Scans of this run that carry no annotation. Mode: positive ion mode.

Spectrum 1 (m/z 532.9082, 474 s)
data = [(59.051, 5), (87.046, 8), (108.089, 5), (115.080, 5), (117.094, 10), (175.138, 6), (529.374, 5), (530.394, 5), (531.402, 100)]

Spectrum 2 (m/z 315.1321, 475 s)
data = [(105.036, 31), (106.038, 3), (149.064, 100), (150.066, 10)]

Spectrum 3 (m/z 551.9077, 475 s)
data = [(117.093, 14), (149.061, 8), (203.115, 7), (337.114, 8), (549.390, 100), (550.390, 30)]

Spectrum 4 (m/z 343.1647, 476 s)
data = [(105.036, 100), (106.038, 5), (163.080, 97), (164.085, 15)]

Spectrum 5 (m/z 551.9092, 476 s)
data = [(133.093, 6), (338.116, 6), (549.392, 100), (550.398, 39)]

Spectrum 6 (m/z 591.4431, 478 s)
data = [(411.374, 100), (412.376, 30), (413.372, 4), (429.384, 4), (589.444, 52), (591.445, 3)]

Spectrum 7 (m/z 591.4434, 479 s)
data = [(411.373, 100), (412.378, 34), (413.381, 8), (429.382, 4), (589.444, 86), (591.452, 7)]

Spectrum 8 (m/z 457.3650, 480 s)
data = [(147.119, 2), (149.136, 3), (161.135, 2), (175.152, 4), (187.154, 3), (193.165, 3), (403.347, 2), (421.359, 18), (422.360, 5), (437.351, 6), (439.367, 8), (440.375, 2), (455.365, 40), (457.362, 100)]

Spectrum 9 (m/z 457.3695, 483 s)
data = [(121.103, 8), (133.102, 9), (149.066, 21), (175.152, 11), (193.167, 11), (215.149, 10), (403.352, 10), (421.361, 56), (422.364, 16), (437.354, 13), (439.366, 26), (440.377, 7), (455.365, 100)]

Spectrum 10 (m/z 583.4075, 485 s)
data = [(89.061, 2), (117.092, 2), (133.090, 2), (227.135, 1), (295.087, 1), (337.113, 2), (483.378, 2), (580.405, 3), (580.910, 2), (581.304, 2), (581.408, 3), (583.407, 100)]

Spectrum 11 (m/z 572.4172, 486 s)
data = [(117.093, 27), (175.138, 22), (233.086, 7), (261.117, 54), (331.218, 11), (337.115, 100), (338.117, 14), (365.145, 43), (389.260, 14), (447.308, 15), (505.347, 8), (569.392, 11), (569.875, 9), (570.377, 7)]

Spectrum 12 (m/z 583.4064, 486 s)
data = [(117.094, 1), (133.086, 1), (175.134, 1), (267.156, 1), (337.110, 1), (447.305, 1), (505.352, 1), (580.398, 3), (580.903, 1), (581.398, 1), (583.408, 100)]

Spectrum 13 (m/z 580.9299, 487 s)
data = [(117.092, 70), (175.140, 63), (261.117, 57), (337.114, 99), (371.249, 47), (389.257, 54), (447.302, 59), (505.354, 56), (578.378, 49), (579.369, 100)]

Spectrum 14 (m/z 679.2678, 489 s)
data = [(337.114, 45), (338.119, 11), (365.146, 100), (366.149, 22), (367.153, 4), (677.493, 8)]

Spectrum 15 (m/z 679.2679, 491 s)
data = [(337.115, 48), (338.119, 11), (365.147, 100), (366.150, 22), (367.148, 3)]

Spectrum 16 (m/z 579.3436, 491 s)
data = [(152.999, 7), (162.983, 6), (180.995, 43), (199.005, 10), (216.995, 7), (219.011, 9), (235.007, 33), (237.059, 9), (244.992, 20), (263.002, 100), (264.006, 9), (319.067, 13), (375.132, 6), (449.206, 7)]

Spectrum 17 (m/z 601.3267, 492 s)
data = [(177.033, 3), (179.073, 13), (259.041, 16), (315.105, 41), (316.109, 6), (443.192, 5), (471.188, 11), (499.256, 12), (501.273, 5), (527.252, 16), (528.256, 5), (545.262, 17), (546.266, 4), (601.326, 100)]

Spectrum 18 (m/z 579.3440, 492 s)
data = [(152.999, 6), (162.983, 8), (180.995, 44), (199.006, 10), (216.996, 7), (219.011, 9), (235.007, 34), (237.060, 8), (244.991, 20), (263.002, 100), (264.006, 9), (319.066, 13), (375.130, 7), (449.207, 7)]

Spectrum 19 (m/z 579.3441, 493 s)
data = [(152.999, 8), (162.983, 9), (180.994, 47), (199.005, 10), (216.995, 8), (219.011, 10), (235.006, 38), (237.058, 8), (244.991, 22), (263.002, 100), (264.005, 10), (319.066, 15), (393.140, 5), (449.205, 7)]

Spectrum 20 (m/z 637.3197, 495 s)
data = [(147.120, 6), (325.206, 5), (337.031, 19), (337.113, 4), (338.032, 3), (393.096, 38), (394.100, 5), (469.129, 4), (525.192, 34), (526.195, 8), (581.256, 100), (582.261, 30), (583.266, 6), (637.319, 39)]

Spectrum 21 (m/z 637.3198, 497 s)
data = [(147.120, 10), (239.053, 4), (325.205, 10), (337.033, 27), (337.113, 10), (393.097, 43), (394.102, 8), (469.126, 6), (525.193, 36), (526.199, 8), (581.256, 100), (582.260, 36), (583.265, 8), (637.320, 35)]

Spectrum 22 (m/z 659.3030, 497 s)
data = [(337.111, 5), (656.463, 5), (657.463, 13), (659.305, 100)]

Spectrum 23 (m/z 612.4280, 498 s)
data = [(117.090, 1), (133.083, 1), (179.080, 1), (412.382, 1), (609.360, 1), (609.422, 3), (610.374, 1), (610.421, 1), (612.427, 100)]

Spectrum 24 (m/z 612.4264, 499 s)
data = [(117.094, 2), (180.993, 1), (269.142, 2), (275.034, 1), (315.103, 2), (333.115, 1), (389.185, 2), (389.265, 1), (561.262, 1), (609.343, 2), (609.425, 1), (610.357, 1), (610.418, 1), (612.428, 100)]

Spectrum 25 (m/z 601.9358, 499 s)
data = [(179.072, 27), (259.041, 39), (315.105, 100), (316.109, 16), (365.144, 7), (443.194, 9), (471.186, 28), (499.256, 32), (500.259, 10), (501.269, 12), (527.251, 45), (528.253, 13), (545.262, 45), (546.266, 14)]

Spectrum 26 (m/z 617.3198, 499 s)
data = [(179.073, 9), (259.040, 9), (269.144, 20), (275.039, 7), (315.106, 22), (389.180, 9), (456.003, 9), (478.002, 21), (540.019, 45), (558.026, 15), (561.258, 14), (613.932, 15), (614.441, 10), (617.319, 100)]

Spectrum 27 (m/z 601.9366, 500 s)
data = [(177.033, 10), (179.072, 34), (259.040, 38), (315.105, 100), (316.108, 10), (365.144, 10), (443.190, 13), (471.188, 27), (499.255, 32), (501.267, 13), (527.251, 41), (528.252, 13), (545.260, 50), (546.265, 14)]

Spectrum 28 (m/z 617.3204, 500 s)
data = [(259.039, 12), (269.143, 19), (275.035, 10), (315.106, 28), (331.100, 9), (389.182, 13), (393.978, 11), (476.003, 11), (477.999, 12), (540.020, 48), (558.030, 20), (561.256, 16), (613.935, 18), (617.322, 100)]

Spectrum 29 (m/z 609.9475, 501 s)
data = [(117.092, 79), (151.066, 38), (175.140, 50), (186.126, 42), (209.063, 51), (233.179, 43), (283.274, 63), (313.203, 41), (331.221, 47), (365.157, 46), (389.260, 100), (417.244, 71), (447.305, 42), (563.385, 58)]

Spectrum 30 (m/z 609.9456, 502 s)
data = [(117.092, 100), (175.139, 92), (180.993, 58), (233.184, 45), (331.220, 78), (337.116, 52), (417.244, 45), (447.300, 67), (505.337, 74), (563.390, 54), (607.365, 57), (607.426, 62), (607.469, 44), (608.425, 49)]

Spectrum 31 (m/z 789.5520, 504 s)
data = [(309.291, 2), (310.292, 2), (337.112, 2), (445.241, 3), (475.325, 2), (551.336, 5), (552.334, 2), (787.452, 1), (787.594, 2), (789.551, 100)]

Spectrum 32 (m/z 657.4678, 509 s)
data = [(310.284, 1), (339.118, 2), (611.427, 2), (611.926, 2), (655.447, 1), (657.469, 100)]

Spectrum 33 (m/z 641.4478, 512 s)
data = [(117.092, 3), (175.135, 1), (325.206, 10), (326.210, 3), (337.115, 9), (338.114, 2), (365.147, 1), (389.260, 1), (505.348, 1), (638.954, 1), (639.389, 1), (639.447, 1), (639.897, 1), (641.447, 100)]

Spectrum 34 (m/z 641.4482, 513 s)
data = [(117.093, 1), (175.138, 1), (313.203, 1), (325.205, 8), (326.208, 1), (337.113, 5), (338.113, 1), (447.302, 1), (505.346, 1), (638.449, 1), (639.387, 1), (639.428, 1), (639.893, 1), (641.446, 100)]

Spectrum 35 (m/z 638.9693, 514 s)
data = [(117.093, 31), (175.130, 11), (255.159, 10), (309.285, 26), (325.206, 100), (326.208, 25), (337.114, 71), (338.115, 18), (371.242, 12), (389.260, 19), (447.306, 21), (505.349, 13), (563.386, 14), (564.399, 10)]

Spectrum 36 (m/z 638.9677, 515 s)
data = [(117.093, 32), (175.137, 18), (186.128, 12), (309.289, 13), (325.205, 100), (326.207, 33), (337.111, 92), (338.119, 20), (389.255, 27), (447.305, 17), (505.342, 25), (563.404, 13), (621.429, 15), (637.377, 13)]

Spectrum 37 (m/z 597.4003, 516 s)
data = [(115.078, 5), (315.104, 2), (337.119, 2), (365.145, 2), (445.284, 2), (563.394, 2), (574.397, 7), (574.893, 2), (595.375, 4), (595.867, 2), (597.401, 100)]

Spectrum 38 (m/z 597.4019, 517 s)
data = [(87.051, 3), (163.077, 3), (574.399, 5), (574.893, 7), (575.398, 5), (595.332, 5), (597.401, 100)]

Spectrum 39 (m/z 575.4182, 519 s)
data = [(117.094, 9), (261.116, 29), (262.117, 6), (337.112, 100), (338.116, 15), (365.142, 32), (366.151, 8), (573.439, 8), (575.420, 25)]

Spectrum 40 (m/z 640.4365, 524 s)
data = [(115.074, 3), (325.205, 26), (326.210, 4), (337.110, 23), (637.421, 3), (638.369, 2), (640.438, 100)]

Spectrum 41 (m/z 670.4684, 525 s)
data = [(117.094, 1), (175.137, 1), (233.180, 1), (325.205, 1), (365.144, 2), (389.261, 1), (447.300, 2), (505.346, 1), (563.389, 1), (667.418, 1), (667.463, 1), (668.433, 1), (668.532, 1), (670.468, 100)]

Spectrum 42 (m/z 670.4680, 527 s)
data = [(117.093, 1), (175.136, 1), (313.202, 1), (325.205, 1), (365.145, 1), (371.246, 1), (389.255, 1), (447.304, 1), (505.343, 1), (563.383, 1), (621.435, 1), (667.417, 1), (667.529, 1), (670.468, 100)]

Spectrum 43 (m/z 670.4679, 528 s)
data = [(117.093, 1), (157.107, 1), (175.137, 1), (186.129, 1), (325.207, 1), (331.216, 1), (389.260, 2), (407.212, 1), (447.305, 1), (505.346, 1), (563.389, 1), (621.434, 1), (667.421, 1), (670.468, 100)]

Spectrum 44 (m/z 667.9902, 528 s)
data = [(117.092, 70), (157.107, 45), (175.137, 63), (186.126, 69), (313.206, 55), (325.203, 87), (331.217, 43), (365.142, 85), (389.259, 61), (445.286, 44), (447.296, 100), (505.349, 68), (563.388, 67), (621.419, 78)]

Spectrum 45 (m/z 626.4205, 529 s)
data = [(477.993, 4), (479.001, 3), (541.016, 8), (559.031, 4), (603.419, 3), (622.045, 4), (623.044, 100), (623.394, 5), (624.045, 28), (626.423, 77)]

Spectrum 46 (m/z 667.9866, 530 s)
data = [(117.092, 37), (157.107, 31), (175.137, 23), (233.180, 23), (325.202, 48), (337.114, 19), (365.142, 100), (366.143, 22), (389.260, 64), (407.209, 25), (447.297, 46), (505.329, 22), (563.391, 54), (621.427, 29)]

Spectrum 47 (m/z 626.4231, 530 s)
data = [(478.999, 5), (541.021, 13), (559.028, 6), (603.418, 5), (622.037, 6), (623.043, 100), (623.392, 7), (624.046, 33), (626.422, 50)]

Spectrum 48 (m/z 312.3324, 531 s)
data = [(88.077, 9), (105.035, 18), (149.062, 54), (310.321, 3), (312.332, 100)]

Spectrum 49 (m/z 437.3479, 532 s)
data = [(177.168, 2), (287.242, 2), (419.335, 3), (423.374, 2), (437.349, 100)]

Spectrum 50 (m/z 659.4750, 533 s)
data = [(115.077, 100), (117.092, 24), (173.121, 17), (175.136, 23), (311.188, 16), (313.208, 14), (387.245, 36), (389.258, 30), (445.284, 38), (447.301, 33), (503.329, 25), (505.346, 25), (563.385, 18), (657.499, 14)]

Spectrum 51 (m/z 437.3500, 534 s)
data = [(121.100, 8), (123.119, 8), (135.125, 7), (137.133, 6), (149.097, 13), (149.134, 5), (173.135, 6), (189.166, 6), (191.186, 7), (233.196, 6), (287.244, 12), (405.357, 7), (423.370, 9), (437.349, 100)]

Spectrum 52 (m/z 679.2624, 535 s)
data = [(117.093, 3), (337.111, 44), (338.115, 10), (365.143, 100), (366.146, 23), (367.147, 3)]

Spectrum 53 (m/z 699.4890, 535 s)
data = [(117.091, 2), (175.136, 2), (233.179, 2), (311.304, 2), (337.111, 2), (349.192, 1), (384.328, 1), (389.256, 1), (459.322, 2), (505.341, 2), (621.428, 1), (679.466, 1), (697.468, 1), (699.487, 100)]

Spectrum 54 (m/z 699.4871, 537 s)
data = [(117.092, 2), (157.104, 1), (175.135, 1), (186.127, 1), (255.164, 1), (331.205, 1), (337.114, 1), (384.331, 1), (389.257, 2), (447.301, 2), (505.339, 1), (563.389, 1), (679.472, 1), (699.486, 100)]

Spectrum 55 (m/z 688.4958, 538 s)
data = [(117.092, 100), (157.108, 30), (175.136, 72), (186.128, 28), (233.178, 60), (313.201, 30), (331.214, 28), (389.257, 90), (447.300, 100), (448.303, 32), (505.341, 83), (563.385, 52), (621.425, 47), (679.472, 47)]

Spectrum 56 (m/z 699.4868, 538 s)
data = [(117.093, 1), (175.136, 1), (233.180, 1), (331.216, 1), (389.253, 1), (429.293, 1), (447.302, 2), (505.342, 2), (563.385, 1), (564.385, 1), (621.426, 1), (679.474, 1), (680.473, 1), (699.485, 100)]

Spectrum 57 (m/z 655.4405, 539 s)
data = [(115.077, 3), (156.097, 2), (337.110, 36), (338.114, 41), (339.116, 9), (340.124, 2), (445.274, 1), (561.366, 1), (632.440, 6), (632.942, 5), (653.407, 1), (655.442, 100)]

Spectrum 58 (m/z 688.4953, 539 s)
data = [(99.081, 26), (117.092, 91), (175.136, 63), (233.178, 36), (313.203, 34), (331.214, 33), (389.258, 90), (447.300, 100), (448.301, 29), (505.343, 85), (506.344, 22), (563.385, 60), (621.428, 53), (679.469, 39)]

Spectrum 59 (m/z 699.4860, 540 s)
data = [(117.094, 2), (157.106, 1), (175.136, 1), (186.127, 1), (233.177, 1), (331.215, 1), (337.111, 1), (389.256, 1), (447.300, 1), (505.341, 1), (563.388, 1), (621.426, 1), (679.471, 1), (699.486, 100)]

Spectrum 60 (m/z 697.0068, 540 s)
data = [(117.092, 68), (157.104, 46), (175.137, 72), (186.127, 57), (233.172, 29), (313.204, 39), (331.215, 36), (389.256, 90), (447.303, 93), (448.303, 27), (505.341, 100), (563.384, 54), (621.423, 66), (679.467, 70)]

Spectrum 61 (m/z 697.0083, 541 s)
data = [(115.075, 45), (117.091, 62), (157.104, 43), (175.132, 37), (186.126, 48), (337.114, 34), (384.333, 59), (389.259, 54), (401.361, 36), (447.300, 98), (505.340, 100), (563.388, 75), (621.430, 47), (679.471, 36)]

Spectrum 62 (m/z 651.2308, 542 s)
data = [(337.111, 100), (338.114, 18)]

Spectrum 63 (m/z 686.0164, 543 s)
data = [(115.077, 100), (117.092, 64), (175.136, 37), (233.179, 35), (331.212, 31), (387.244, 43), (389.256, 64), (445.289, 35), (447.298, 66), (503.326, 25), (505.343, 65), (563.384, 41), (621.425, 53), (679.467, 44)]

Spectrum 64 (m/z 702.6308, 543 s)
data = [(365.143, 7), (384.332, 38), (385.334, 10), (401.358, 13), (402.361, 5), (665.606, 12), (666.610, 4), (698.982, 15), (699.485, 100), (699.987, 72), (700.490, 37), (700.990, 12)]

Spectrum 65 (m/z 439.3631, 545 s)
data = [(107.087, 7), (121.101, 7), (123.114, 5), (135.119, 5), (147.119, 5), (149.099, 8), (205.165, 7), (287.242, 7), (288.244, 5), (301.222, 11), (421.352, 6), (439.366, 100)]

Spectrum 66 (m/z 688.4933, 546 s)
data = [(115.076, 100), (117.093, 32), (175.136, 26), (329.201, 20), (387.243, 31), (389.254, 37), (445.282, 28), (447.301, 43), (503.323, 26), (505.346, 22), (563.384, 30), (621.428, 19), (684.965, 52), (685.465, 46)]

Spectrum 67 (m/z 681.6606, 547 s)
data = [(337.110, 55), (338.116, 11), (364.365, 3), (365.141, 100), (366.145, 26), (367.146, 5), (381.392, 18), (382.395, 5), (645.640, 15), (646.644, 7)]

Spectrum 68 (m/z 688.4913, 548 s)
data = [(115.076, 23), (117.091, 8), (387.240, 10), (389.252, 9), (447.300, 7), (503.331, 8), (505.339, 8), (561.370, 8), (563.383, 7), (661.954, 7), (684.963, 100), (685.466, 78), (685.966, 21), (686.471, 7)]

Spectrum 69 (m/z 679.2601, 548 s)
data = [(115.077, 3), (117.093, 3), (337.111, 43), (338.115, 8), (365.142, 100), (366.145, 21), (381.392, 8), (645.637, 7), (677.453, 8)]

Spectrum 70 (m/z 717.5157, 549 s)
data = [(117.092, 95), (157.104, 31), (175.135, 52), (186.129, 26), (233.180, 40), (313.201, 28), (331.213, 31), (389.257, 92), (447.299, 100), (505.340, 76), (563.386, 66), (564.389, 25), (621.425, 59), (679.468, 64)]

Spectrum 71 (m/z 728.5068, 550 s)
data = [(117.090, 1), (175.136, 2), (186.128, 1), (389.256, 1), (447.299, 2), (505.341, 1), (563.382, 1), (621.423, 1), (724.978, 1), (725.502, 6), (725.841, 6), (726.174, 4), (726.507, 3), (728.507, 100)]

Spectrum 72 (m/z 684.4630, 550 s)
data = [(87.044, 2), (115.077, 3), (364.364, 2), (365.140, 3), (381.390, 6), (382.391, 2), (445.282, 2), (645.639, 8), (646.644, 4), (661.461, 4), (661.956, 3), (680.957, 3), (681.441, 2), (684.462, 100)]

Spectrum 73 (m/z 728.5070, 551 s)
data = [(99.081, 1), (117.092, 2), (157.105, 1), (389.255, 1), (447.302, 1), (505.349, 1), (563.385, 1), (621.429, 1), (679.469, 1), (725.501, 3), (725.835, 5), (726.176, 3), (726.512, 2), (728.506, 100)]

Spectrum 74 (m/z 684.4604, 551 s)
data = [(115.078, 2), (339.122, 3), (364.365, 2), (365.145, 2), (366.151, 4), (367.151, 3), (381.389, 11), (382.392, 4), (645.637, 7), (646.640, 5), (661.454, 3), (661.963, 3), (680.946, 3), (684.462, 100)]

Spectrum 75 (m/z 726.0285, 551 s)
data = [(117.093, 91), (157.105, 45), (175.135, 49), (186.126, 57), (331.215, 31), (389.258, 89), (447.300, 100), (505.342, 91), (563.386, 90), (621.428, 53), (679.467, 58), (723.405, 61), (724.395, 33), (724.476, 41)]

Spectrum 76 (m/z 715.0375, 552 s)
data = [(115.077, 29), (117.092, 76), (157.106, 22), (175.136, 59), (186.128, 28), (233.180, 39), (313.203, 22), (331.215, 36), (389.257, 79), (447.299, 100), (505.341, 75), (563.384, 67), (621.426, 49), (679.470, 46)]

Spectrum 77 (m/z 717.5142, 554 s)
data = [(115.077, 89), (117.091, 80), (157.106, 34), (175.135, 75), (186.128, 33), (233.178, 37), (313.202, 37), (389.257, 83), (447.300, 100), (503.327, 47), (505.341, 83), (563.386, 66), (621.428, 59), (679.471, 48)]

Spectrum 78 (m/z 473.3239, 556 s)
data = [(249.072, 21), (251.053, 3), (305.135, 43), (306.137, 9), (307.114, 6), (337.109, 5), (361.199, 100), (362.200, 25), (363.177, 4), (363.202, 6), (417.261, 20), (418.269, 5)]

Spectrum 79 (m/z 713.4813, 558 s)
data = [(108.088, 4), (115.076, 11), (117.092, 8), (175.135, 10), (387.241, 4), (389.259, 7), (445.282, 6), (447.297, 8), (505.344, 8), (563.385, 6), (621.426, 6), (679.471, 6), (690.487, 4), (713.483, 100)]

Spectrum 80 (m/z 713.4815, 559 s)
data = [(108.087, 5), (115.076, 11), (117.091, 8), (137.107, 3), (233.178, 3), (337.110, 5), (387.242, 4), (389.257, 5), (447.300, 6), (505.345, 8), (563.383, 6), (621.423, 5), (679.471, 4), (713.481, 100)]

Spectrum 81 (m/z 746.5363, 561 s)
data = [(115.075, 29), (117.092, 75), (175.135, 50), (186.126, 37), (233.178, 32), (313.206, 35), (389.256, 70), (447.299, 100), (505.340, 68), (506.344, 28), (563.383, 55), (621.426, 60), (679.467, 55), (737.514, 39)]

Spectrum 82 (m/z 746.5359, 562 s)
data = [(115.077, 30), (117.092, 90), (175.135, 60), (233.179, 40), (313.205, 35), (331.215, 44), (389.257, 86), (447.298, 100), (448.304, 28), (505.342, 98), (563.385, 71), (621.425, 54), (679.470, 47), (737.511, 46)]

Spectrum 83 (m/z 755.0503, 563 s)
data = [(117.092, 75), (157.105, 40), (157.125, 36), (175.135, 84), (186.126, 55), (215.146, 30), (331.219, 31), (389.258, 53), (447.299, 100), (505.342, 64), (563.383, 74), (621.428, 81), (679.467, 58), (737.509, 36)]

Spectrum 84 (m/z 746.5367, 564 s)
data = [(115.076, 40), (117.092, 93), (157.107, 32), (175.135, 62), (186.127, 34), (233.178, 34), (331.214, 32), (389.257, 84), (447.299, 100), (505.342, 92), (563.384, 63), (621.427, 72), (679.469, 56), (737.509, 37)]

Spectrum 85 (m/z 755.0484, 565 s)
data = [(115.075, 52), (117.089, 45), (157.106, 52), (175.136, 77), (215.147, 36), (313.207, 39), (331.215, 36), (389.256, 77), (447.299, 100), (505.339, 90), (563.382, 62), (621.423, 40), (679.466, 72), (737.508, 39)]

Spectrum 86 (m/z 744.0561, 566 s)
data = [(115.077, 57), (117.092, 83), (175.136, 63), (233.178, 34), (313.202, 33), (331.215, 33), (389.255, 73), (445.283, 37), (447.300, 100), (505.341, 85), (563.384, 60), (621.426, 60), (679.466, 51), (737.512, 44)]

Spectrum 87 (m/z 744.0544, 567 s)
data = [(115.076, 84), (117.092, 58), (175.135, 41), (387.241, 34), (389.254, 63), (445.284, 34), (447.299, 70), (503.326, 30), (505.342, 61), (563.385, 65), (621.427, 50), (679.469, 39), (737.514, 35), (742.503, 100)]

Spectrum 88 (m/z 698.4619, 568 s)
data = [(101.060, 5), (337.108, 8), (338.113, 4), (384.332, 14), (401.359, 5), (417.255, 5), (675.453, 5), (675.960, 6), (676.465, 4), (695.241, 6), (698.458, 100)]

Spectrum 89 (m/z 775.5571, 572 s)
data = [(117.091, 75), (157.123, 33), (175.135, 65), (186.127, 42), (233.178, 41), (331.213, 35), (389.256, 88), (447.299, 100), (505.341, 83), (563.381, 77), (621.426, 73), (622.427, 28), (679.467, 52), (737.510, 52)]

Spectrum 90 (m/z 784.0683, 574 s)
data = [(117.092, 78), (157.107, 43), (175.134, 100), (186.128, 34), (233.178, 46), (331.213, 35), (389.255, 71), (447.297, 94), (505.339, 78), (563.382, 85), (564.383, 34), (621.426, 64), (679.464, 63), (737.510, 51)]

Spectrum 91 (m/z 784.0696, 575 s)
data = [(115.076, 31), (117.093, 93), (157.105, 41), (175.135, 59), (186.125, 59), (233.179, 37), (331.215, 32), (389.254, 70), (447.301, 97), (505.341, 87), (563.381, 83), (621.426, 100), (679.465, 48), (737.507, 68)]

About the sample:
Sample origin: Homo sapiens
Acquired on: maXis
Preparation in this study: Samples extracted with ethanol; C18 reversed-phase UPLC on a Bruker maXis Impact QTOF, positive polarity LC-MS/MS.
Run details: method: C18 RP-UPLC maXis Impact positive mode; material: skin swab; clinical group: healthy late preterm infant
Tags: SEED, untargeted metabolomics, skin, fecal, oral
